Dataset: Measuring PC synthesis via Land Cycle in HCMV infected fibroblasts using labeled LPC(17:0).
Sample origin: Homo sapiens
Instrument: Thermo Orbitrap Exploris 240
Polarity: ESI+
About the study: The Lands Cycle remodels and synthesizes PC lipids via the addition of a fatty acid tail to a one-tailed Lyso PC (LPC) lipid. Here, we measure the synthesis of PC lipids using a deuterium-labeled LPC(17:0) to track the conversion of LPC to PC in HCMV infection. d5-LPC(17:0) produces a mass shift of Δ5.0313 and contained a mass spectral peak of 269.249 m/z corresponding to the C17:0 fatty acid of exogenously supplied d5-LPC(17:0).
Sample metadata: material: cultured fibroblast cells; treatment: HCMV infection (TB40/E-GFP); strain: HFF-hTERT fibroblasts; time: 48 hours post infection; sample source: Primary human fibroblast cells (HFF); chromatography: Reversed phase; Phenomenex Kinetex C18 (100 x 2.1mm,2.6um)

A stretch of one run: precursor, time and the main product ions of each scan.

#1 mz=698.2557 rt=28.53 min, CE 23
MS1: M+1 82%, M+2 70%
#M/Z	norm. int.
89.9270	893
170.8334	938
320.1333	897
403.1691	962
524.9073	863
612.0994	999
684.3302	951

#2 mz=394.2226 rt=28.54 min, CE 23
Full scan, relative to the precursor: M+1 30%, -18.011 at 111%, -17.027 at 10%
#M/Z	norm. int.
234.8506	940
249.0152	990
360.3248	999

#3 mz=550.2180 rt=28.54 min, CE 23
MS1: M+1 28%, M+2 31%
#M/Z	norm. int.
62.2926	896
81.6911	903
96.4219	818
103.6158	830
109.3015	799
121.6259	849
131.6201	999
160.9875	887
339.9714	918

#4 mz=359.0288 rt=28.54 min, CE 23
#M/Z	norm. int.
57.9340	999
60.9326	952
61.0728	846
67.9260	941
130.1554	841
271.2430	945
318.8070	979

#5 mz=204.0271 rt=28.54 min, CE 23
#M/Z	norm. int.
51.9838	130
72.8972	128
204.0272	999

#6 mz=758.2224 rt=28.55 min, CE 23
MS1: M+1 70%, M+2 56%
#M/Z	norm. int.
120.9163	38
149.0451	102
159.9066	36
167.0559	86
221.0845	181
225.0432	77
239.0952	203
281.0508	400
295.1040	91
299.0617	999
341.0210	85
355.0696	439
359.0284	340
371.8661	39
373.4430	39
413.0585	40
415.0371	435
429.0886	509
503.1074	600
758.2229	60

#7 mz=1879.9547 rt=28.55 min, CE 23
#M/Z	norm. int.
178.6834	634
180.2091	657
202.0887	999
208.3759	596
228.7160	618
257.3213	583
498.2309	583
1259.9821	603

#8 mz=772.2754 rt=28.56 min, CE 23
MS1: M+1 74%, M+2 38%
#M/Z	norm. int.
106.9905	675
110.0780	935
221.0855	680
233.8015	718
239.0955	999
338.3106	659
628.4402	647
748.8781	805

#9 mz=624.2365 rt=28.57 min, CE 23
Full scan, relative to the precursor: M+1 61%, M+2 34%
#M/Z	norm. int.
68.0375	645
201.1285	820
210.8165	701
221.0839	642
295.1023	999
409.7651	798
417.9196	762
424.2147	665
539.0361	655

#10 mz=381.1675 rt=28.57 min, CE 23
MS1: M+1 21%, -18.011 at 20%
#M/Z	norm. int.
145.1037	83
159.9855	79
176.1369	89
381.1669	999

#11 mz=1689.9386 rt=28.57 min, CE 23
#M/Z	norm. int.
156.4717	859
212.1397	902
251.1209	999

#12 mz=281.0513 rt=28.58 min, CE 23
#M/Z	norm. int.
80.0268	820
97.0722	999
163.0470	845
210.7585	892
220.1178	887

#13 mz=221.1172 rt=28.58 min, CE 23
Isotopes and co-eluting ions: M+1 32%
#M/Z	norm. int.
62.9026	87
90.9765	453
109.0317	93
148.0590	90
156.9732	87
216.2244	89
221.1171	999

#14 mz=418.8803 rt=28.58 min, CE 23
#M/Z	norm. int.
86.8927	744
183.0534	839
220.0811	912
251.2039	714
278.1161	731
279.0070	999
282.8160	889
308.8773	760
319.0669	846
327.2941	746

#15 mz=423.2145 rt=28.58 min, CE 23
#M/Z	norm. int.
93.0873	107
153.9629	105
169.8082	97
202.0658	203
423.2139	999

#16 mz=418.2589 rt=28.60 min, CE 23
#M/Z	norm. int.
151.0849	953
154.0281	975
157.0327	948
160.8236	888
163.1105	965
292.9640	901
400.3157	999

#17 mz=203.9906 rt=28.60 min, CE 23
#M/Z	norm. int.
51.9385	135
141.8567	129
203.9903	999

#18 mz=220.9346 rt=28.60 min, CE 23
#M/Z	norm. int.
67.9989	278
78.0942	262
90.9767	999
105.9583	242
193.1229	275

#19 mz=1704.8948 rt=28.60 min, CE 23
#M/Z	norm. int.
169.9908	904
200.8045	999
260.4268	823
311.5819	813
538.6850	959
821.3370	783
828.2642	838
947.6937	927
1300.1719	975
1508.6289	895

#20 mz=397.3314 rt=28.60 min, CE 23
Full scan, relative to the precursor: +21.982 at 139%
#M/Z	norm. int.
52.3520	354
64.7972	297
68.3509	316
85.5122	328
97.2974	338
140.9955	357
146.6881	323
165.6933	335
359.0011	324
397.3315	999

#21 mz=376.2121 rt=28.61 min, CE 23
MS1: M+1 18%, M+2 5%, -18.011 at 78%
#M/Z	norm. int.
93.0371	783
115.1395	839
266.9289	785
297.0533	915
303.9740	825
371.7220	999

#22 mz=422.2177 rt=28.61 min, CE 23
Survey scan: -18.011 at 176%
#M/Z	norm. int.
52.6269	896
65.3863	916
71.8329	864
80.7524	927
106.2338	890
117.8217	946
118.0605	899
161.4592	912
262.4985	999
318.6633	934

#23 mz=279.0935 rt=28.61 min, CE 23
#M/Z	norm. int.
57.9454	268
78.9370	217
98.9919	226
125.8637	244
128.0127	213
143.1105	240
279.0934	999

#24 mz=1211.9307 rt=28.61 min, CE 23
#M/Z	norm. int.
322.8148	871
381.8524	859
427.2750	999
510.1071	915
711.5330	946
974.2136	979
988.1960	900

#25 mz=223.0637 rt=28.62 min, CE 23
#M/Z	norm. int.
130.0119	188
162.8293	188
223.0634	999

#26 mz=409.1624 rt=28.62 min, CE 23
#M/Z	norm. int.
57.8882	413
57.9198	500
76.9538	373
88.9783	616
118.9689	434
158.0547	387
220.1712	412
280.2218	426
409.1639	999

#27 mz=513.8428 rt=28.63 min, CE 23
#M/Z	norm. int.
128.9869	754
179.7928	723
237.8547	769
245.7917	801
250.0226	999
412.3390	846
465.2829	772

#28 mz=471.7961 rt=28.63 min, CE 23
#M/Z	norm. int.
140.1578	955
302.3289	942
419.4459	999

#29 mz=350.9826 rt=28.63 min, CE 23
#M/Z	norm. int.
65.9340	387
75.0892	325
90.9767	999
176.1880	380
197.0048	350
282.9053	788
312.2988	380

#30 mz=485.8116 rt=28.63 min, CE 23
#M/Z	norm. int.
66.5580	887
73.7927	906
77.3949	762
79.9960	896
81.6996	790
85.6530	876
87.5630	826
107.4333	979
118.6541	751
127.2592	820
252.6420	826
349.2929	999
